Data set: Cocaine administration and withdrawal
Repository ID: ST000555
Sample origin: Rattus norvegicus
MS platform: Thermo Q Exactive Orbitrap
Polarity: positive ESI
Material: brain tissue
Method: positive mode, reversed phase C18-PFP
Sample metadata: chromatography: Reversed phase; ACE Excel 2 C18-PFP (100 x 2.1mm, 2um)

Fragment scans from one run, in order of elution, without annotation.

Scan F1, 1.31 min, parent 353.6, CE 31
# Peak m/z	INTENSITY
110.2	24
156.1	100
221.1	14
225.1	27
238.1	20
282.1	19
283.3	12
293.2	12
307.3	9
309.2	13
310.5	12
318.0	8
321.9	21
331.6	16
335.2	40
336.2	74
342.4	23
343.9	23

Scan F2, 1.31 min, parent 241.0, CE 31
# Peak m/z	INTENSITY
84.1	22
128.1	31
144.1	16
196.1	100
197.1	9
213.2	5
241.2	5

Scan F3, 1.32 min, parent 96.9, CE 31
# Peak m/z	INTENSITY
55.1	37
67.3	6
69.1	100
79.1	56
97.2	27

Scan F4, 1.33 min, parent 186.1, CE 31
# Peak m/z	INTENSITY
140.2	16
168.1	4
169.2	100

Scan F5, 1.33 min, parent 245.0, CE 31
# Peak m/z	INTENSITY
113.2	100

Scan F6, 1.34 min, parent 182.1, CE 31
# Peak m/z	INTENSITY
136.1	17
165.1	100

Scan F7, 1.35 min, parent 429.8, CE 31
# Peak m/z	INTENSITY
137.0	11
140.3	13
162.1	31
169.2	19
185.2	12
186.2	100
249.0	5
293.2	10
294.1	28
301.0	8
341.2	28
342.2	7
358.4	8
370.6	9
384.2	7
411.2	14
412.4	15
413.2	34

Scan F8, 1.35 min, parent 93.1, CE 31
# Peak m/z	INTENSITY
57.1	11
75.1	100

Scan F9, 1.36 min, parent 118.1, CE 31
# Peak m/z	INTENSITY
72.1	20
100.1	100

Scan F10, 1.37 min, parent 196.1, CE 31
# Peak m/z	INTENSITY
164.0	5
178.0	100
179.1	7
196.0	30

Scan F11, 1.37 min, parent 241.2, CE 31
# Peak m/z	INTENSITY
84.1	22
128.2	31
144.1	19
168.2	5
196.1	100
197.1	11
213.2	7
241.3	6

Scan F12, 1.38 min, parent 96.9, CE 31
# Peak m/z	INTENSITY
55.2	39
69.2	100
79.1	75
82.0	11

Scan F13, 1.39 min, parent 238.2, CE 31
# Peak m/z	INTENSITY
178.1	4
192.1	8
194.1	21
220.1	100
221.1	9

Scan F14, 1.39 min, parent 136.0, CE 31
# Peak m/z	INTENSITY
89.2	10
107.1	9
119.0	100

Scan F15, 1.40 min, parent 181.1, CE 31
# Peak m/z	INTENSITY
133.1	11
134.1	18
135.1	100
136.1	9
138.1	6
149.1	6
163.1	11
164.1	14

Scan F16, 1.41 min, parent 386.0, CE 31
# Peak m/z	INTENSITY
134.1	6
250.1	100

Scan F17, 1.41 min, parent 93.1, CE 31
# Peak m/z	INTENSITY
57.2	12
75.1	100

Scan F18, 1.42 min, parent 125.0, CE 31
# Peak m/z	INTENSITY
68.0	7
69.1	19
79.2	4
80.6	6
81.2	17
82.2	10
83.1	7
96.1	10
97.1	27
106.3	9
107.1	100
108.1	12
125.1	7

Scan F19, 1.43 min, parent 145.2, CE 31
# Peak m/z	INTENSITY
85.1	100
86.1	7
99.1	6
103.1	5
127.0	62

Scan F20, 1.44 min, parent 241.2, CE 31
# Peak m/z	INTENSITY
84.1	24
128.2	31
144.1	16
196.1	100
197.1	12
213.2	6
222.1	4
223.1	6
241.1	6

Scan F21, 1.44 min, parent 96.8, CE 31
# Peak m/z	INTENSITY
55.1	16
68.6	5
69.2	61
79.2	100
97.2	6

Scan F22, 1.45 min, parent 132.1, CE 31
# Peak m/z	INTENSITY
86.1	100

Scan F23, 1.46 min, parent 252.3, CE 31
# Peak m/z	INTENSITY
130.1	7
136.1	7
162.1	7
206.1	13
220.7	20
229.1	100
229.7	23
234.1	20
235.1	5
243.6	22

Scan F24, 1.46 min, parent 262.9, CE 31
# Peak m/z	INTENSITY
86.1	5
132.2	100
173.0	9
187.1	7
216.0	9
217.2	4
231.0	22
244.0	8
245.1	11

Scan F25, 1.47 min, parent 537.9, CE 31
# Peak m/z	INTENSITY
245.1	100
406.1	8
406.7	41
529.0	14

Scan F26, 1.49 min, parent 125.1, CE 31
# Peak m/z	INTENSITY
62.0	6
69.1	72
71.2	5
81.1	45
82.1	19
83.3	14
84.2	14
93.2	5
96.0	13
97.1	100
98.2	10
107.0	58
108.1	33
125.2	11

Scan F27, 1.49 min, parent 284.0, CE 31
# Peak m/z	INTENSITY
152.1	100

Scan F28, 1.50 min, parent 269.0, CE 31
# Peak m/z	INTENSITY
137.1	100

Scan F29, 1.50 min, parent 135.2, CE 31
# Peak m/z	INTENSITY
89.3	100

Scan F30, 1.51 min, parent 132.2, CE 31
# Peak m/z	INTENSITY
86.1	100

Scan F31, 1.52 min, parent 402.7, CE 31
# Peak m/z	INTENSITY
209.1	4
271.1	100
272.2	18
299.2	5
312.3	4
314.3	5
315.1	8
329.1	37
330.1	5
341.1	6
344.4	8
357.4	5
374.2	6
384.1	5
385.2	29
386.2	6
393.0	42
393.8	8

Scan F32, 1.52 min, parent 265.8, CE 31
# Peak m/z	INTENSITY
131.1	15
132.2	43
134.7	9
135.3	16
176.1	14
190.0	13
191.1	100
192.1	13
219.1	19
220.1	5
234.0	27
237.1	7
238.2	5
243.2	7
247.1	20
248.1	20
249.1	6
251.1	34

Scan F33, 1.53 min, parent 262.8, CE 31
# Peak m/z	INTENSITY
131.2	13
132.1	100
162.1	9
173.0	39
187.1	33
204.3	20
212.9	9
216.0	91
217.0	48
218.1	10
219.2	15
230.3	17
231.0	75
234.5	22
244.0	57
245.0	56
246.2	9
249.1	18

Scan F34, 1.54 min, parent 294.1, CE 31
# Peak m/z	INTENSITY
276.2	100

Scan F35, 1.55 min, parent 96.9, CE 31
# Peak m/z	INTENSITY
69.1	100
79.3	45

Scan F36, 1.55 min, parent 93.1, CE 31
# Peak m/z	INTENSITY
57.1	13
75.0	100
84.7	5

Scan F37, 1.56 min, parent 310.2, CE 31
# Peak m/z	INTENSITY
98.1	4
116.2	9
126.1	16
195.0	34
213.1	100

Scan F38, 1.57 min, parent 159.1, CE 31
# Peak m/z	INTENSITY
99.1	100
100.1	60
117.1	10
141.0	20

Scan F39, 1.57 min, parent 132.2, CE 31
# Peak m/z	INTENSITY
86.1	100

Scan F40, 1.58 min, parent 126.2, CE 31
# Peak m/z	INTENSITY
109.1	100

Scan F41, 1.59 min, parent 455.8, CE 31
# Peak m/z	INTENSITY
311.2	17
321.8	9
355.3	6
386.5	10
392.4	100
393.0	13
397.8	11
398.4	45
399.1	7
412.9	24
416.9	6
429.5	17
430.9	15
436.9	7
438.2	55
440.4	10
443.9	11
448.8	9

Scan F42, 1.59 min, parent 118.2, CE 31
# Peak m/z	INTENSITY
72.1	100
100.1	4

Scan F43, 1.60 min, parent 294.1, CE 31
# Peak m/z	INTENSITY
276.1	100

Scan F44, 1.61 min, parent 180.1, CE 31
# Peak m/z	INTENSITY
110.1	24
132.5	9
133.1	38
134.1	66
135.0	43
136.1	4
137.1	100
138.1	13
147.0	4
151.1	6
152.1	15
161.1	9
162.2	69
163.2	87
165.1	10
180.1	52

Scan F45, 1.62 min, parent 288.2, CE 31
# Peak m/z	INTENSITY
270.2	100

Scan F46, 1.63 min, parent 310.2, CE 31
# Peak m/z	INTENSITY
116.1	11
126.0	16
195.1	33
213.1	100

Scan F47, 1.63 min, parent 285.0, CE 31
# Peak m/z	INTENSITY
153.2	100

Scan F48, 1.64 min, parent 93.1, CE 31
# Peak m/z	INTENSITY
57.1	13
75.0	100

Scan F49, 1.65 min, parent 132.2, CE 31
# Peak m/z	INTENSITY
86.1	100

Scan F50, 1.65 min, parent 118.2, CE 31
# Peak m/z	INTENSITY
72.1	100

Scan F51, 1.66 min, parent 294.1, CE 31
# Peak m/z	INTENSITY
276.1	100

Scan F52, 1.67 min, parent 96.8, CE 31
# Peak m/z	INTENSITY
55.2	35
67.1	10
69.1	91
79.1	100
97.1	14

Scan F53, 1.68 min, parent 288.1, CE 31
# Peak m/z	INTENSITY
270.1	100

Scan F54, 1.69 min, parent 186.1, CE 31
# Peak m/z	INTENSITY
95.1	7
110.1	64
123.2	16
126.1	12
138.2	9
139.1	21
140.1	14
141.1	8
143.0	10
149.2	7
151.1	12
153.0	10
157.2	24
158.1	7
167.1	100
168.2	54
169.1	75
170.0	35

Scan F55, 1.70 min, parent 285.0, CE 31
# Peak m/z	INTENSITY
153.1	100

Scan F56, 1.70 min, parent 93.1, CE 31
# Peak m/z	INTENSITY
57.1	17
75.0	100

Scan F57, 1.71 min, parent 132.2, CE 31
# Peak m/z	INTENSITY
86.3	100

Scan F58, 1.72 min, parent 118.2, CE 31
# Peak m/z	INTENSITY
72.1	100

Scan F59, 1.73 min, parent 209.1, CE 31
# Peak m/z	INTENSITY
192.0	100

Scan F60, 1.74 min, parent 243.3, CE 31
# Peak m/z	INTENSITY
123.2	5
173.2	10
193.3	100
215.3	17

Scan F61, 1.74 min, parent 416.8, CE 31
# Peak m/z	INTENSITY
192.1	20
209.0	100
287.0	16
398.1	4
399.2	9
400.1	7
407.0	6

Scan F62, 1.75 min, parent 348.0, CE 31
# Peak m/z	INTENSITY
285.1	19
302.1	18
313.0	6
329.3	14
330.2	100
331.0	31

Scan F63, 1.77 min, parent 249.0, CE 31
# Peak m/z	INTENSITY
120.1	20
144.1	31
161.0	24
203.0	10
207.1	24
231.0	100

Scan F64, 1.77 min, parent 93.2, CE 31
# Peak m/z	INTENSITY
57.2	10
75.1	100

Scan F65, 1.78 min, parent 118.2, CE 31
# Peak m/z	INTENSITY
72.1	100

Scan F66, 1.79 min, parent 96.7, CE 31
# Peak m/z	INTENSITY
55.2	28
67.1	7
69.1	93
79.1	100
97.0	14

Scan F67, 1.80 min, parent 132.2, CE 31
# Peak m/z	INTENSITY
86.1	100

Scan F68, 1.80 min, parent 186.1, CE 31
# Peak m/z	INTENSITY
110.1	58
111.1	8
120.1	7
123.1	25
126.2	10
138.1	8
139.1	24
140.1	13
143.0	7
149.1	10
151.1	16
154.1	7
157.1	22
158.1	10
167.0	98
168.3	61
169.1	100
170.1	45

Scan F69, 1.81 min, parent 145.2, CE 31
# Peak m/z	INTENSITY
85.1	100
86.1	6
99.2	14
103.2	5
126.3	8
127.1	86

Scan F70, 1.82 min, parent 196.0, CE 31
# Peak m/z	INTENSITY
70.2	7
89.1	18
133.1	19
138.2	6
151.1	8
163.9	100
177.1	14
178.1	9

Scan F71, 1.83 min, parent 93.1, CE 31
# Peak m/z	INTENSITY
57.1	13
75.1	100

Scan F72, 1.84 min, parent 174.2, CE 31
# Peak m/z	INTENSITY
127.2	17
128.2	100

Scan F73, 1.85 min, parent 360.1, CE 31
# Peak m/z	INTENSITY
198.1	100

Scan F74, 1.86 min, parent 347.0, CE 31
# Peak m/z	INTENSITY
128.2	5
174.2	100
